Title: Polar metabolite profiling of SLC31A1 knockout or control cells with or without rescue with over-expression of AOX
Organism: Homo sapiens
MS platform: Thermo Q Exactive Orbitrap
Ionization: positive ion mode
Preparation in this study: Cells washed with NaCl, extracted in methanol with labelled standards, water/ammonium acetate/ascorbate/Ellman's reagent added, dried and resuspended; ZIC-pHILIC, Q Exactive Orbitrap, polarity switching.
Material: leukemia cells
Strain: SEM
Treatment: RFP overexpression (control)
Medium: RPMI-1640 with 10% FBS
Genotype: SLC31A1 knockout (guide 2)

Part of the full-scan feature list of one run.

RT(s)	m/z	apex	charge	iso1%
664	375.052	7.6e4	-	-
664	412.107	6.9e4	-	-
664	744.079	5.5e4	-	-
664	425.083	3.8e4	-	-
664	387.051	3.7e4	-	-
664	355.097	3.2e4	-	-
664	158.045	3.1e4	-	-
664	253.034	3.1e4	-	-
664	367.071	3.1e4	-	-
664	172.061	3.0e4	-	-
665	243.050	2.7e5	-	-
665	388.144	2.0e5	-	-
665	252.993	1.7e5	-	-
665	435.075	1.3e5	-	-
665	381.102	7.8e4	-	-
665	330.081	6.4e4	-	-
665	462.145	4.4e4	-	-
665	223.024	3.8e4	-	-
665	482.996	3.6e4	-	-
665	182.165	3.6e4	-	-
665	372.091	3.5e4	-	-
665	175.181	3.2e4	-	-
665	179.034	2.6e4	-	-
667	470.079	3.5e5	1	14
667	350.155	1.7e5	-	-
667	503.102	7.9e4	-	-
667	343.053	6.7e4	-	-
667	265.055	6.7e4	-	-
667	112.050	6.1e4	-	-
667	287.087	4.9e4	-	-
667	463.089	4.6e4	-	-
668	584.144	4.3e4	-	-
668	382.095	2.9e4	-	-
670	404.080	3.2e4	-	-
670	514.120	3.0e4	-	-
670	360.053	3.0e4	-	-
670	73.065	2.6e4	-	-
672	112.051	9.7e4	-	-
672	532.132	3.8e4	-	-
672	156.029	3.3e4	-	-
672	196.982	3.0e4	-	-
672	525.089	2.8e4	-	-
672	445.977	2.8e4	-	-
672	408.005	2.6e4	-	-
673	426.007	2.3e5	-	-
673	330.029	9.0e4	-	-
673	427.099	7.1e4	-	-
673	467.020	4.3e4	-	-
673	323.060	3.5e4	-	-
673	227.184	3.1e4	-	-
673	379.026	2.4e4	-	-
675	354.083	2.8e5	-	-
675	359.038	9.8e4	-	-
675	288.071	7.7e4	-	-
675	353.087	7.6e4	-	-
675	521.113	7.6e4	-	-
675	460.129	6.2e4	-	-
675	445.110	4.1e4	-	-
675	542.117	4.0e4	-	-
675	457.058	4.0e4	-	-
675	450.066	3.9e4	-	-
676	493.079	7.7e4	-	-
676	386.128	3.8e4	-	-
676	425.092	3.6e4	-	-
676	449.103	3.2e4	-	-
676	567.116	2.6e4	-	-
678	291.032	7.1e4	-	-
678	458.113	6.9e4	-	-
678	290.146	5.6e4	-	-
678	422.091	5.3e4	-	-
678	560.123	4.4e4	-	-
678	480.133	4.4e4	-	-
678	496.110	3.6e4	-	-
679	321.092	2.6e5	-	-
679	231.097	2.2e5	-	-
679	249.108	1.7e5	-	-
679	746.095	1.7e5	1	26
679	430.089	7.2e4	-	-
679	303.032	5.6e4	-	-
679	175.144	5.3e4	-	-
679	329.048	5.2e4	-	-
679	233.077	4.5e4	-	-
679	346.087	4.3e4	-	-
679	216.050	4.2e4	-	-
679	410.092	3.4e4	-	-
679	295.113	3.2e4	-	-
679	189.039	3.1e4	-	-
679	432.054	3.0e4	-	-
681	645.128	1.0e5	-	-
681	417.064	6.7e4	-	-
681	383.092	6.1e4	-	-
681	444.078	5.6e4	-	-
681	374.091	4.7e4	-	-
681	617.693	4.3e4	-	-
681	320.108	4.3e4	-	-
681	500.161	3.5e4	-	-
681	392.062	3.4e4	-	-
681	433.058	3.0e4	-	-
681	561.104	2.7e4	-	-
682	242.642	3.0e5	2	25
682	477.084	2.9e5	1	18
682	507.097	1.8e5	1	24
682	247.045	1.4e5	-	-
682	344.108	1.2e5	-	-
682	174.998	1.2e5	-	-
682	445.096	8.8e4	-	-
682	529.081	6.9e4	-	-
682	706.507	5.2e4	-	-
682	493.059	5.0e4	-	-
682	193.009	5.0e4	-	-
682	384.112	3.8e4	-	-
682	229.034	3.4e4	-	-
682	352.123	3.1e4	-	-
682	129.066	3.0e4	-	-
682	114.055	2.9e4	-	-
684	328.087	1.5e5	-	-
684	617.818	7.6e4	2	108
684	484.276	7.3e4	-	-
684	171.029	5.7e4	-	-
684	830.589	5.3e4	-	-
684	225.072	5.2e4	-	-
684	434.092	5.0e4	-	-
684	446.094	4.7e4	-	-
684	512.124	4.3e4	-	-
684	310.112	3.6e4	-	-
684	395.080	3.4e4	-	-
684	462.054	3.3e4	-	-
684	98.096	3.3e4	-	-
684	705.790	3.2e4	-	-
685	443.051	2.9e5	1	24
685	358.097	1.9e5	-	-
685	247.056	1.6e5	-	-
685	165.051	1.2e5	-	-
685	617.944	1.2e5	-	-
685	618.069	1.1e5	-	-
685	238.038	1.1e5	-	-
685	706.364	9.7e4	-	-
685	706.078	9.5e4	-	-
685	705.934	8.8e4	-	-
685	618.194	8.7e4	-	-
685	323.045	8.6e4	-	-
685	706.221	8.4e4	-	-
685	213.036	8.0e4	-	-
685	315.067	7.7e4	-	-
685	460.078	7.6e4	-	-
685	486.125	6.8e4	-	-
685	190.035	5.8e4	-	-
685	988.309	4.5e4	-	-
685	823.425	4.4e4	-	-
685	207.062	4.0e4	-	-
685	988.511	3.8e4	-	-
685	194.030	3.6e4	-	-
685	372.016	3.4e4	-	-
685	375.001	2.7e4	-	-
685	222.113	2.4e4	-	-
685	126.128	2.4e4	-	-
687	195.025	3.5e5	-	-
687	465.032	1.6e5	1	18
687	200.041	6.8e4	-	-
687	82.014	6.0e4	-	-
687	156.991	5.7e4	-	-
687	274.041	5.7e4	-	-
687	430.118	4.9e4	-	-
687	409.076	4.8e4	-	-
687	349.016	3.6e4	-	-
687	207.109	3.5e4	-	-
687	510.145	3.3e4	-	-
687	356.118	3.1e4	-	-
687	141.051	2.9e4	-	-
688	236.052	2.2e5	-	-
688	211.019	9.2e4	-	-
688	255.009	8.4e4	-	-
688	254.062	7.0e4	-	-
688	197.023	5.7e4	-	-
688	270.002	4.2e4	-	-
688	238.049	4.1e4	-	-
688	383.059	3.1e4	-	-
688	228.975	3.0e4	-	-
688	489.127	2.9e4	-	-
688	607.112	2.4e4	-	-
690	117.114	4.9e4	-	-
690	289.066	3.3e4	-	-
690	196.026	3.2e4	-	-
690	592.171	3.0e4	-	-
690	142.123	2.8e4	-	-
691	433.038	8.0e4	-	-
691	388.047	7.3e4	-	-
691	500.124	2.4e4	-	-
693	203.150	2.7e5	-	-
693	410.072	1.7e5	1	15
693	376.086	1.6e5	-	-
693	248.076	1.4e5	-	-
693	427.086	1.1e5	-	-
693	823.591	4.8e4	-	-
693	404.117	4.8e4	-	-
693	475.082	3.6e4	-	-
693	198.149	2.9e4	-	-
695	359.059	1.3e5	-	-
695	449.089	1.3e5	-	-
695	495.095	1.1e5	-	-
695	490.140	1.0e5	-	-
695	590.088	9.1e4	-	-
695	616.158	4.5e4	-	-
695	465.085	4.3e4	-	-
695	987.908	3.3e4	-	-
695	103.058	2.8e4	-	-
696	454.096	2.3e5	1	47
696	613.154	2.2e5	1	28
696	319.076	1.6e5	-	-
696	180.087	1.5e5	-	-
696	476.078	3.2e4	-	-
696	259.093	3.1e4	-	-
696	344.058	3.1e4	-	-
696	542.117	2.7e4	-	-
696	251.047	2.7e4	-	-
696	212.165	2.5e4	-	-
698	343.065	6.4e4	-	-
698	641.145	3.7e4	-	-
698	207.124	3.5e4	-	-
698	168.123	2.8e4	-	-
698	195.077	2.7e4	-	-
699	399.053	2.7e4	-	-
701	263.087	2.7e5	1	13
701	340.122	1.5e5	-	-
701	183.029	1.0e5	-	-
701	215.081	5.4e4	-	-
701	514.121	4.5e4	-	-
701	717.129	3.3e4	-	-
701	160.133	3.0e4	-	-
701	460.203	2.6e4	-	-
702	411.112	2.7e5	-	-
702	486.108	1.5e5	1	22
702	249.072	1.4e5	-	-
702	245.077	1.1e5	-	-
702	142.939	5.7e4	-	-
702	385.079	4.7e4	-	-
702	630.147	3.5e4	-	-
702	333.021	3.5e4	-	-
702	213.016	2.7e4	-	-
704	312.092	2.5e5	1	12
704	208.093	5.9e4	-	-
704	491.063	4.8e4	-	-
704	332.974	4.6e4	-	-
704	280.066	4.2e4	-	-
704	636.159	2.5e4	-	-
705	409.096	2.4e5	1	16
705	532.132	7.3e4	-	-
705	481.986	3.3e4	-	-
705	147.055	2.4e4	-	-
707	384.076	3.3e5	-	-
707	356.081	2.6e5	-	-
707	484.975	1.6e5	-	-
707	502.002	1.3e5	-	-
707	389.032	1.2e5	-	-
707	507.026	8.2e4	-	-
707	299.039	6.4e4	-	-
707	547.973	6.1e4	-	-
707	302.050	5.2e4	-	-
707	522.009	5.1e4	-	-
707	370.077	4.2e4	-	-
707	503.998	3.4e4	-	-
707	441.101	3.4e4	-	-
707	491.103	3.0e4	-	-
707	152.053	2.8e4	-	-
707	481.081	2.6e4	-	-
708	152.056	3.4e5	-	-
708	317.048	2.4e5	-	-
708	231.097	2.2e5	-	-
708	249.108	1.8e5	-	-
708	321.092	1.8e5	-	-
708	184.108	1.1e5	-	-
708	247.093	8.5e4	-	-
708	250.988	6.3e4	-	-
708	887.049	4.2e4	-	-
708	193.134	2.6e4	-	-
708	401.102	2.6e4	-	-
708	406.057	2.6e4	-	-
708	185.165	2.5e4	-	-
710	160.076	6.7e4	-	-
710	308.080	4.9e4	-	-
710	506.942	4.6e4	-	-
710	823.590	4.3e4	-	-
710	487.995	4.0e4	-	-
710	421.097	3.3e4	-	-
710	314.964	2.8e4	-	-
710	206.067	2.6e4	-	-
710	377.010	2.5e4	-	-
711	370.096	1.1e5	-	-
711	310.008	7.1e4	-	-
711	176.995	5.3e4	-	-
711	830.671	4.4e4	-	-
711	485.090	4.2e4	-	-
711	292.982	4.2e4	-	-
711	152.092	4.2e4	-	-
711	240.142	3.5e4	-	-
711	175.181	3.4e4	-	-
713	709.929	2.5e5	-	-
713	188.176	2.4e5	1	12
713	297.056	1.9e5	1	18
713	710.359	1.6e5	-	-
713	363.066	1.3e5	-	-
713	710.502	8.1e4	-	-
713	315.067	7.4e4	-	-
713	516.119	7.1e4	-	-
713	352.086	7.0e4	-	-
713	455.023	6.4e4	-	-
713	427.107	6.0e4	-	-
713	621.314	5.5e4	-	-
713	621.565	4.4e4	-	-
713	482.113	4.0e4	-	-
713	304.023	3.9e4	-	-
713	646.142	3.9e4	-	-
713	274.041	3.7e4	-	-
713	823.424	3.6e4	-	-
713	503.101	2.8e4	-	-
714	828.086	2.0e5	2	51
714	709.786	1.9e5	-	-
714	827.919	1.7e5	3	120
714	828.420	1.5e5	-	-
714	993.702	1.3e5	-	-
714	256.030	7.6e4	-	-
714	215.016	7.6e4	-	-
714	710.645	7.0e4	-	-
714	337.076	6.5e4	-	-
714	828.753	5.5e4	-	-
714	507.054	5.1e4	-	-
714	405.063	4.5e4	-	-
714	345.050	4.4e4	-	-
714	521.075	3.3e4	-	-
714	236.998	3.0e4	-	-
714	906.093	3.0e4	-	-
714	539.124	2.9e4	-	-
716	993.903	9.1e4	-	-
716	994.103	8.0e4	-	-
716	243.965	5.7e4	-	-
716	430.089	5.4e4	-	-
716	515.102	3.5e4	-	-
716	301.066	3.2e4	-	-
716	284.991	3.1e4	-	-
716	113.071	3.1e4	-	-
716	473.090	2.9e4	-	-
718	357.042	1.8e5	1	17
718	602.155	5.3e4	-	-
718	618.146	4.5e4	-	-
718	993.100	3.6e4	-	-
718	333.086	3.5e4	-	-
718	398.090	3.4e4	-	-
718	318.052	3.1e4	-	-
718	315.033	3.0e4	-	-
718	200.165	2.7e4	-	-
718	396.092	2.4e4	-	-
719	585.128	5.9e4	-	-
719	827.751	5.4e4	-	-
719	266.051	4.8e4	-	-
719	906.003	4.4e4	-	-
719	475.107	3.7e4	-	-
719	830.753	3.6e4	-	-
719	493.059	3.4e4	-	-
719	536.124	2.6e4	-	-
719	322.992	2.4e4	-	-
719	451.070	2.4e4	-	-
721	710.216	2.0e5	-	-
721	488.124	1.6e5	1	16
721	993.501	1.1e5	-	-
721	398.994	9.0e4	-	-
721	709.643	8.0e4	-	-
721	269.029	6.0e4	-	-
721	341.002	5.4e4	-	-
721	621.440	4.7e4	-	-
721	271.006	2.9e4	-	-
721	290.269	2.9e4	-	-
721	239.128	2.6e4	-	-
721	127.050	2.6e4	-	-
721	623.102	2.6e4	-	-
722	830.504	4.0e4	-	-
722	607.111	3.8e4	-	-
722	536.007	3.5e4	-	-
722	514.120	2.7e4	-	-
722	163.071	2.4e4	-	-
724	164.103	2.9e5	-	-
724	231.097	2.6e5	-	-
724	321.092	2.2e5	-	-
724	249.108	1.5e5	-	-
724	257.077	1.4e5	-	-
724	606.084	1.4e5	1	29
724	320.060	1.3e5	-	-
724	993.301	1.1e5	-	-
724	275.088	1.1e5	-	-
724	296.097	1.0e5	-	-
724	277.103	9.0e4	-	-
724	213.087	7.9e4	-	-
724	303.082	7.1e4	-	-
724	258.110	5.5e4	-	-
724	342.042	5.0e4	-	-
724	230.114	4.5e4	-	-
724	320.108	4.1e4	-	-
724	246.061	3.7e4	-	-
724	433.038	3.5e4	-	-
724	567.117	3.4e4	-	-
724	292.988	3.4e4	-	-
